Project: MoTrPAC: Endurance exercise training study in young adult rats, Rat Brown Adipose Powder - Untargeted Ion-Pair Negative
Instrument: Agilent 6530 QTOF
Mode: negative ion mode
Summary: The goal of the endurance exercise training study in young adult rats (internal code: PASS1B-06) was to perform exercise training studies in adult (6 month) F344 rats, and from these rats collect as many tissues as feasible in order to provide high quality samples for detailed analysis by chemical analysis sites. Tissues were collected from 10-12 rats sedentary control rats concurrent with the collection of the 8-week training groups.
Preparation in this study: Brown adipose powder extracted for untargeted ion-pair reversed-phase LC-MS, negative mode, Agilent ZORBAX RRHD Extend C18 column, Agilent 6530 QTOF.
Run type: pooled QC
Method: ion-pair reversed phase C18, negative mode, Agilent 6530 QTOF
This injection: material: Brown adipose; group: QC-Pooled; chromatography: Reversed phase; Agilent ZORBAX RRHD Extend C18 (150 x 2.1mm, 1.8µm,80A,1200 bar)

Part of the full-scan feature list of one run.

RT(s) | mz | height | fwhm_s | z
924 | 903.181 | 5.0e3 | 8 | 1
924 | 1163.644 | 4.6e3 | 8 | 1
924 | 988.159 | 3.7e3 | 6 | 1
924 | 979.575 | 3.6e3 | 4 | -
924 | 363.222 | 3.2e3 | 6 | -
924 | 481.305 | 2.9e3 | 4 | -
924 | 1073.135 | 2.6e3 | 7 | 1
924 | 1071.680 | 2.1e3 | 5 | 1
925 | 665.340 | 7.8e3 | 6 | 1
925 | 1084.618 | 7.7e3 | 5 | 1
925 | 437.291 | 7.6e3 | 5 | 1
925 | 662.365 | 6.2e3 | 7 | 1
925 | 1189.661 | 5.5e3 | 5 | 1
925 | 613.286 | 4.7e3 | 5 | 1
925 | 1169.595 | 4.1e3 | 5 | 1
925 | 1052.334 | 3.7e3 | 10 | 1
925 | 498.247 | 3.5e3 | 7 | -
925 | 506.322 | 3.3e3 | 6 | -
925 | 633.351 | 3.1e3 | 9 | -
925 | 832.515 | 2.4e3 | 5 | 1
925 | 618.305 | 2.0e3 | 10 | -
926 | 435.252 | 5.5e3 | 5 | -
926 | 729.386 | 3.1e3 | 5 | 1
926 | 630.378 | 2.3e3 | 6 | -
926 | 698.266 | 2.1e3 | 5 | 1
927 | 1008.224 | 9.0e3 | 7 | 1
927 | 524.306 | 7.6e3 | 5 | -
927 | 529.425 | 7.1e3 | 4 | 1
927 | 1093.202 | 6.3e3 | 6 | 1
927 | 748.549 | 5.5e3 | 5 | 1
927 | 395.248 | 5.4e3 | 5 | -
927 | 633.354 | 5.0e3 | 7 | -
927 | 1178.179 | 4.6e3 | 6 | 1
927 | 435.128 | 4.0e3 | 5 | -
927 | 420.199 | 3.4e3 | 5 | -
927 | 417.225 | 3.0e3 | 5 | -
927 | 423.172 | 2.0e3 | 4 | -
928 | 848.580 | 7.6e3 | 4 | -
928 | 603.438 | 3.8e3 | 4 | 1
928 | 457.401 | 2.2e3 | 5 | -
928 | 279.232 | 2.1e3 | 5 | -
929 | 607.494 | 4.2e3 | 4 | -
929 | 485.333 | 2.3e3 | 4 | -
930 | 572.326 | 2.4e3 | 6 | -
930 | 444.309 | 2.3e3 | 5 | -
930 | 455.312 | 2.3e3 | 4 | -
931 | 1094.651 | 5.2e3 | 5 | 1
931 | 411.299 | 4.0e3 | 4 | -
931 | 1120.667 | 3.8e3 | 5 | 1
931 | 766.302 | 3.2e3 | 5 | -
931 | 439.275 | 3.2e3 | 5 | -
931 | 1179.629 | 2.1e3 | 5 | 1
932 | 241.217 | 9.6e3 | 6 | -
932 | 1109.185 | 8.4e3 | 7 | 1
932 | 1194.162 | 6.1e3 | 6 | 1
932 | 1058.592 | 3.2e3 | 4 | -
932 | 483.299 | 2.9e3 | 4 | -
932 | 440.284 | 2.0e3 | 4 | -
933 | 521.261 | 1.1e4 | 6 | 1
933 | 776.194 | 4.9e3 | 6 | 1
933 | 946.148 | 3.5e3 | 5 | 1
933 | 743.447 | 3.1e3 | 6 | 1
933 | 518.286 | 2.8e3 | 5 | -
934 | 606.239 | 7.0e3 | 6 | 1
934 | 691.216 | 4.8e3 | 7 | 1
934 | 798.565 | 3.8e3 | 5 | 1
934 | 861.171 | 3.6e3 | 6 | -
934 | 504.310 | 3.3e3 | 6 | -
934 | 1031.124 | 2.2e3 | 5 | -
934 | 464.287 | 2.0e3 | 5 | -
935 | 623.416 | 9.2e3 | 7 | 1
935 | 538.350 | 6.7e3 | 6 | 1
935 | 470.214 | 5.0e3 | 5 | 1
935 | 485.144 | 4.2e3 | 4 | -
935 | 467.238 | 4.0e3 | 5 | -
935 | 824.587 | 2.6e3 | 6 | 1
935 | 626.307 | 2.4e3 | 7 | -
935 | 711.282 | 2.4e3 | 6 | -
935 | 527.325 | 2.3e3 | 8 | -
935 | 796.259 | 2.2e3 | 5 | -
936 | 609.351 | 8.5e3 | 6 | 1
936 | 737.488 | 5.5e3 | 6 | 1
936 | 1141.123 | 3.7e3 | 6 | -
936 | 606.378 | 3.3e3 | 5 | 1
936 | 495.140 | 2.3e3 | 24 | -
936 | 708.395 | 2.2e3 | 9 | -
936 | 358.297 | 2.2e3 | 4 | -
937 | 716.237 | 9.6e3 | 6 | 1
937 | 801.215 | 7.9e3 | 6 | -
937 | 886.193 | 5.7e3 | 6 | 1
937 | 466.296 | 5.4e3 | 6 | 1
937 | 971.170 | 4.4e3 | 6 | 1
937 | 1056.147 | 3.8e3 | 5 | 1
937 | 900.133 | 3.5e3 | 5 | -
937 | 594.344 | 2.7e3 | 5 | -
937 | 520.312 | 2.3e3 | 8 | -
938 | 605.456 | 6.4e3 | 3 | -
938 | 645.202 | 5.8e3 | 5 | 1
938 | 560.224 | 5.5e3 | 6 | 1
938 | 730.179 | 4.7e3 | 5 | -
938 | 656.315 | 4.5e3 | 8 | 1
938 | 546.285 | 4.0e3 | 7 | -
938 | 815.157 | 3.6e3 | 5 | -
938 | 741.291 | 3.0e3 | 7 | -
938 | 985.112 | 2.7e3 | 6 | -
938 | 1070.089 | 2.3e3 | 5 | -
939 | 788.583 | 6.4e3 | 5 | 1
939 | 547.278 | 6.3e3 | 7 | 1
939 | 826.270 | 4.8e3 | 7 | 1
939 | 437.311 | 4.8e3 | 4 | -
939 | 911.247 | 3.5e3 | 6 | 1
939 | 402.298 | 3.1e3 | 8 | -
939 | 996.223 | 3.0e3 | 7 | 1
939 | 1166.177 | 2.2e3 | 8 | -
939 | 1081.205 | 2.2e3 | 5 | -
940 | 663.458 | 1.1e4 | 5 | 1
940 | 241.217 | 9.5e3 | 6 | 1
940 | 443.240 | 9.4e3 | 6 | 1
940 | 666.433 | 9.3e3 | 5 | 1
940 | 883.675 | 8.7e3 | 5 | 1
940 | 299.259 | 8.3e3 | 5 | -
940 | 449.189 | 7.4e3 | 5 | -
940 | 609.526 | 5.1e3 | 6 | 1
940 | 774.564 | 4.3e3 | 6 | 1
940 | 802.213 | 3.9e3 | 8 | 1
940 | 531.192 | 3.1e3 | 6 | -
940 | 748.438 | 2.9e3 | 3 | -
940 | 947.865 | 2.2e3 | 6 | 1
941 | 461.144 | 8.6e3 | 7 | 1
941 | 642.361 | 4.7e3 | 6 | 1
941 | 680.296 | 3.1e3 | 6 | 1
941 | 528.217 | 2.7e3 | 5 | -
941 | 458.169 | 2.3e3 | 7 | -
941 | 525.243 | 2.2e3 | 5 | -
942 | 401.899 | 1.0e4 | 23 | -
942 | 433.292 | 5.9e3 | 5 | 1
942 | 370.296 | 3.8e3 | 5 | -
942 | 1038.018 | 2.8e3 | 18 | -
942 | 566.101 | 2.4e3 | 25 | -
943 | 416.284 | 8.1e3 | 5 | 1
943 | 1122.994 | 2.4e3 | 19 | -
944 | 631.469 | 4.0e3 | 4 | -
944 | 384.312 | 3.5e3 | 9 | -
944 | 905.197 | 2.2e3 | 4 | -
945 | 543.341 | 9.1e3 | 7 | 1
945 | 565.287 | 8.9e3 | 6 | 1
945 | 414.226 | 8.7e3 | 5 | 1
945 | 411.252 | 7.3e3 | 5 | 1
945 | 650.264 | 4.6e3 | 6 | 1
945 | 735.242 | 4.1e3 | 6 | 1
945 | 540.365 | 3.8e3 | 6 | -
945 | 706.312 | 3.8e3 | 7 | 1
945 | 802.597 | 3.2e3 | 5 | 1
945 | 820.219 | 3.1e3 | 6 | -
945 | 387.286 | 2.9e3 | 5 | -
945 | 990.174 | 2.5e3 | 5 | -
945 | 1075.153 | 2.1e3 | 4 | -
946 | 852.611 | 5.1e3 | 4 | 1
947 | 1108.714 | 7.2e3 | 4 | 1
947 | 667.356 | 6.0e3 | 7 | 1
947 | 664.382 | 5.1e3 | 7 | 1
947 | 1193.692 | 4.7e3 | 5 | 1
947 | 522.320 | 2.8e3 | 4 | -
947 | 465.298 | 2.5e3 | 6 | -
947 | 1051.517 | 2.1e3 | 7 | 1
948 | 1095.216 | 1.0e4 | 8 | 1
948 | 1180.194 | 8.0e3 | 8 | 1
948 | 349.235 | 2.7e3 | 5 | -
949 | 415.307 | 4.3e3 | 4 | -
949 | 447.310 | 2.9e3 | 4 | -
949 | 352.211 | 2.7e3 | 5 | -
949 | 431.313 | 2.1e3 | 6 | -
950 | 952.402 | 8.4e3 | 6 | 1
950 | 974.383 | 2.5e3 | 6 | 1
951 | 486.876 | 1.1e4 | 24 | -
951 | 996.742 | 9.2e3 | 17 | -
951 | 231.944 | 4.5e3 | 23 | -
951 | 602.350 | 3.2e3 | 5 | -
951 | 736.056 | 2.3e3 | 24 | -
952 | 414.226 | 3.5e3 | 5 | -
952 | 868.063 | 2.8e3 | 8 | -
952 | 610.373 | 2.6e3 | 8 | 1
952 | 481.124 | 2.3e3 | 33 | -
952 | 953.041 | 2.2e3 | 24 | -
953 | 911.764 | 1.1e4 | 18 | 1
953 | 1081.719 | 9.2e3 | 17 | -
953 | 1166.697 | 5.9e3 | 9 | 1
953 | 651.079 | 2.9e3 | 22 | -
953 | 561.358 | 2.7e3 | 41 | -
953 | 755.445 | 2.4e3 | 7 | 1
953 | 450.300 | 2.1e3 | 5 | -
954 | 316.921 | 4.8e3 | 25 | -
954 | 250.145 | 4.0e3 | 5 | -
954 | 715.415 | 3.7e3 | 7 | 1
954 | 403.286 | 2.6e3 | 4 | -
954 | 340.208 | 2.5e3 | 12 | -
955 | 1032.368 | 9.7e3 | 7 | 1
955 | 744.288 | 8.7e3 | 4 | 1
955 | 829.265 | 7.6e3 | 4 | 1
955 | 390.227 | 5.7e3 | 5 | 1
